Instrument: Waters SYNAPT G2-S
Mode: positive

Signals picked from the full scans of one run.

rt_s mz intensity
24 774.5417 4.6e4
24 816.5858 4.2e4
24 522.5968 4.2e4
24 692.5571 4.1e4
24 800.6148 3.9e4
24 716.5217 3.5e4
24 740.5214 3.5e4
24 764.5221 3.4e4
24 828.5506 3.1e4
24 778.5360 2.9e4
24 696.6461 2.6e4
24 504.3442 2.5e4
24 716.5583 2.4e4
24 880.5817 2.3e4
24 478.3280 2.3e4
24 742.5729 2.3e4
24 796.5759 2.2e4
24 692.6175 2.1e4
24 878.5682 2.0e4
24 885.3665 2.0e4
24 589.4794 1.9e4
24 764.5607 1.9e4
24 803.5417 1.9e4
24 449.3758 1.9e4
24 704.5625 1.7e4
24 852.5530 1.7e4
24 654.6013 1.7e4
24 740.5568 1.7e4
24 481.4008 1.6e4
24 615.4951 1.6e4
24 702.5415 1.6e4
24 304.2999 1.6e4
24 802.5356 1.5e4
24 283.2631 1.5e4
24 907.3485 1.5e4
24 427.3928 1.5e4
24 788.5204 1.5e4
24 799.5433 1.4e4
24 682.6324 1.4e4
24 612.5516 1.4e4
24 738.5068 1.4e4
24 703.5075 1.4e4
24 311.2943 1.4e4
24 591.4947 1.4e4
24 383.1415 1.4e4
24 364.2593 1.4e4
24 520.5083 1.3e4
24 585.4844 1.3e4
24 409.3818 1.2e4
24 523.4708 1.2e4
24 601.5171 1.1e4
24 842.6022 1.1e4
24 701.4082 1.1e4
24 415.7720 1.0e4
24 840.5856 1.0e4
24 583.4689 1.0e4
24 563.4638 9.3e3
24 365.2657 8.9e3
24 528.4027 8.7e3
25 505.4108 1.5e5
25 413.2661 1.4e5
25 136.0621 1.1e5
25 399.7691 3.7e4
25 537.3939 3.0e4
25 123.0556 2.9e4
25 412.7769 2.8e4
25 137.0461 2.7e4
25 742.5358 2.7e4
25 722.5108 2.3e4
25 398.7617 2.1e4
25 723.5088 1.9e4
25 326.3782 1.9e4
25 385.7537 1.8e4
25 515.4108 1.7e4
25 798.5955 1.7e4
25 575.5020 1.6e4
25 242.1000 1.6e4
25 423.7679 1.5e4
25 788.5565 1.4e4
25 416.7789 1.3e4
25 410.2649 1.3e4
25 411.7682 1.3e4
25 625.5168 1.2e4
25 679.5107 1.2e4
25 332.3312 1.2e4
25 521.4068 1.2e4
25 476.3129 1.1e4
25 693.5248 1.1e4
25 394.7485 1.1e4
25 403.7717 1.0e4
25 410.7607 9.9e3
25 114.9481 9.7e3
25 422.7616 9.2e3
25 258.0651 9.0e3
25 435.7692 8.1e3
26 335.0961 1.1e6
26 98.9758 2.4e5
26 391.2831 1.9e4
26 311.2575 1.5e4
26 427.2501 1.4e4
26 419.2765 1.3e4
26 207.6071 1.2e4
26 158.1542 1.2e4
26 327.1811 1.0e4
26 277.1781 9.3e3
26 123.0808 9.3e3
26 473.3449 8.7e3
27 376.2594 6.0e5
27 187.0280 4.3e5
27 398.2413 3.8e5
27 399.2472 1.8e5
27 393.2880 6.9e4
27 427.2812 5.8e4
27 392.2543 2.9e4
27 773.4932 2.4e4
27 414.2150 2.2e4
27 292.2018 1.9e4
27 343.1936 1.6e4
27 383.1672 1.6e4
27 363.2526 1.6e4
27 515.3025 1.4e4
27 395.2490 1.4e4
27 299.1612 1.4e4
27 281.1729 1.3e4
27 291.1569 1.3e4
27 285.1324 1.3e4
27 265.1048 1.2e4
27 355.2132 1.2e4
27 279.1577 1.1e4
27 247.1324 1.1e4
27 269.1740 9.9e3
27 413.3219 9.7e3
27 251.1258 9.7e3
27 220.1180 9.5e3
27 369.2098 9.0e3
27 429.3184 8.9e3
27 369.2314 8.5e3
28 385.2347 1.6e5
28 421.2322 9.6e4
28 339.2881 7.8e4
28 365.1358 4.8e4
28 203.0003 4.8e4
28 409.2622 4.7e4
28 301.1410 3.9e4
28 241.0825 3.4e4
28 357.2997 3.2e4
28 275.0803 3.1e4
28 411.2768 3.0e4
28 383.2464 2.9e4
28 449.3494 2.9e4
28 415.2374 2.8e4
28 414.2362 2.7e4
28 265.2528 2.7e4
28 144.9950 2.4e4
28 415.2123 2.3e4
28 425.2352 2.3e4
28 471.2970 2.2e4
28 175.0062 2.1e4
28 199.0724 2.0e4
28 313.1625 1.8e4
28 341.3044 1.8e4
28 381.2306 1.8e4
28 443.2649 1.7e4
28 425.2673 1.7e4
28 253.1033 1.7e4
28 409.1619 1.6e4
28 131.0019 1.6e4
28 193.0454 1.6e4
28 321.2402 1.5e4
28 411.2193 1.5e4
28 463.3022 1.5e4
28 487.2715 1.5e4
28 499.3300 1.4e4
28 335.1250 1.4e4
28 159.0325 1.4e4
28 359.1653 1.3e4
28 453.1680 1.3e4
28 407.3128 1.3e4
28 327.2274 1.3e4
28 305.2457 1.2e4
28 293.2080 1.2e4
28 541.2470 1.2e4
28 413.2213 1.1e4
28 397.2036 1.1e4
28 507.3287 1.1e4
28 319.1934 1.1e4
28 375.2501 1.1e4
28 247.2422 1.1e4
28 217.0379 1.0e4
28 235.1308 1.0e4
28 325.1637 1.0e4
28 308.1965 9.6e3
28 311.1481 9.5e3
28 337.2719 8.8e3
28 319.2245 8.6e3
28 527.2346 8.4e3
28 253.1414 8.3e3
28 747.3540 8.2e3
28 539.3484 7.9e3
29 357.0781 1.9e5
29 188.9848 1.7e5
29 379.2817 1.5e5
29 205.0384 1.3e5
29 353.2661 1.2e5
29 116.9863 8.0e4
29 381.2969 6.9e4
29 351.2506 4.0e4
29 437.1941 3.8e4
29 401.2622 2.8e4
29 145.0175 2.7e4
29 441.2515 2.1e4
29 421.3182 2.0e4
29 397.2925 2.0e4
29 160.9899 1.9e4
29 365.3026 1.7e4
29 401.2093 1.7e4
29 325.2350 1.7e4
29 565.3637 1.6e4
29 403.2818 1.6e4
29 425.3236 1.5e4
29 187.9879 1.5e4
29 174.9691 1.3e4
29 355.2818 9.2e3
29 197.0771 8.6e3
31 261.0646 1.0e5
31 373.0518 3.1e4
31 239.0873 3.0e4
31 237.0913 2.1e4
31 277.0369 2.0e4
31 163.0280 1.3e4
31 163.0187 1.2e4
31 223.0493 1.2e4
31 191.0498 1.1e4
31 251.1071 1.1e4
31 177.0432 1.1e4
31 56.9652 8.8e3
31 221.0107 7.7e3
31 177.0342 6.2e3
31 179.0003 6.1e3
32 245.0869 6.4e4
32 160.9535 5.8e4
32 206.9952 3.8e4
32 132.9586 3.1e4
32 118.9430 2.9e4
32 134.9969 2.7e4
32 302.9694 2.5e4
32 178.9638 1.7e4
32 318.9425 1.6e4
32 429.2401 1.3e4
32 142.9431 1.2e4
32 195.0159 7.5e3
32 167.0499 4.8e3
33 173.0125 6.8e5
33 146.9743 3.4e4
33 177.0055 1.8e4
33 395.2538 1.2e4
33 121.0080 1.0e4
33 147.0140 9.7e3
33 129.0037 9.3e3
33 224.9835 6.8e3
33 235.0491 4.7e3
33 286.9918 4.6e3
33 162.9910 4.2e3
33 159.9567 4.1e3
34 191.0228 2.8e5
34 209.0333 3.0e4
34 157.0348 3.0e4
34 282.9882 2.2e4
34 164.9846 1.2e4
34 150.9690 1.2e4
34 136.9535 9.9e3
34 144.9807 9.2e3
34 332.9702 8.0e3
34 241.0323 6.6e3
34 105.0037 6.3e3
34 276.9703 4.8e3
34 205.9983 4.5e3
34 278.9972 3.6e3
35 135.0236 1.3e4
35 202.9338 4.9e3
35 139.0185 4.6e3
36 84.9602 3.2e5
36 175.0454 3.1e4
36 365.2720 9.2e3
36 280.9925 8.5e3
36 158.9599 6.2e3
36 175.0174 5.8e3
36 824.5496 4.8e3
36 153.0341 4.4e3
37 102.9704 4.1e4
37 193.0557 4.6e3
37 308.9863 3.9e3
37 358.9690 3.5e3
38 88.9530 7.9e3
38 117.9462 3.4e3
40 120.9809 1.1e4
40 155.9746 5.2e3
40 633.4839 3.0e3
40 300.9991 2.9e3
41 308.9118 3.6e3
41 137.0194 3.3e3
42 393.2968 1.3e4
42 353.2430 3.0e3
43 339.3450 2.2e3
44 443.2571 1.1e4
44 453.1968 3.5e3
44 603.5307 2.5e3
46 370.8815 3.0e3
46 237.8849 2.6e3
47 397.2701 7.8e3
47 402.8366 4.0e3
48 923.3223 2.4e3
48 483.3794 2.4e3
50 286.8942 3.1e3
50 221.1536 2.3e3
51 362.8854 2.7e3
51 391.2129 2.2e3
52 290.9250 2.6e3
52 468.2493 2.3e3
53 308.9119 3.5e3
53 437.1897 2.3e3
53 135.1173 2.2e3
54 706.5359 2.5e3
54 282.2041 2.0e3
54 770.5071 2.0e3
55 439.1827 3.3e3
55 292.8994 2.6e3
55 311.1261 2.1e3
55 740.5536 2.0e3
56 522.8378 3.7e3
56 496.8241 3.5e3
56 240.8842 3.4e3
56 195.1009 2.2e3
57 228.9336 2.3e3
59 481.2608 2.4e3
59 282.9375 2.0e3
59 766.5704 2.0e3
60 548.8372 2.3e3
61 485.3026 2.1e3
62 488.3586 2.3e3
62 444.2593 2.0e3
62 352.1934 1.9e3
63 896.5363 2.4e3
63 814.5705 2.4e3
63 250.9108 2.2e3
63 222.9024 2.1e3
63 227.1257 1.9e3
64 734.5637 2.3e3
64 175.1485 1.9e3
64 744.5518 1.9e3
65 496.8233 3.4e3
65 422.8582 2.5e3
65 257.1721 1.8e3
65 376.2972 1.7e3
66 752.5224 1.9e3
66 907.3476 1.8e3
68 453.1833 3.1e3
68 416.8402 2.3e3
68 856.5790 2.2e3
68 311.1262 2.0e3
68 746.6058 2.0e3
69 147.1172 2.4e3
69 219.0503 2.2e3
69 157.0850 2.1e3
70 327.0741 2.2e3
70 770.5069 2.0e3
70 361.2347 1.9e3
71 459.2735 2.9e3
71 542.8217 2.8e3
71 258.9326 2.5e3
71 444.3319 2.1e3
72 213.0380 2.0e3
73 286.8940 3.4e3
73 532.7950 2.9e3
73 289.9256 2.0e3
74 272.9144 2.4e3
74 820.5060 2.2e3
74 382.8660 2.2e3
74 430.2417 1.9e3
74 153.0344 1.7e3
75 408.8513 2.3e3
75 97.0076 1.8e3
78 193.0027 2.1e3
78 257.1365 1.9e3
78 186.1855 1.8e3
79 422.8308 2.9e3
79 341.1994 2.1e3
79 176.9388 2.0e3
79 805.5540 1.6e3
80 516.8208 4.2e3
80 485.3020 1.9e3
80 172.9863 1.8e3
81 330.8501 2.2e3
81 284.8960 2.1e3
82 769.5915 2.0e3
82 746.6039 2.0e3
82 308.8719 1.9e3
82 282.2043 1.8e3
82 362.9252 1.8e3
83 538.8103 2.4e3
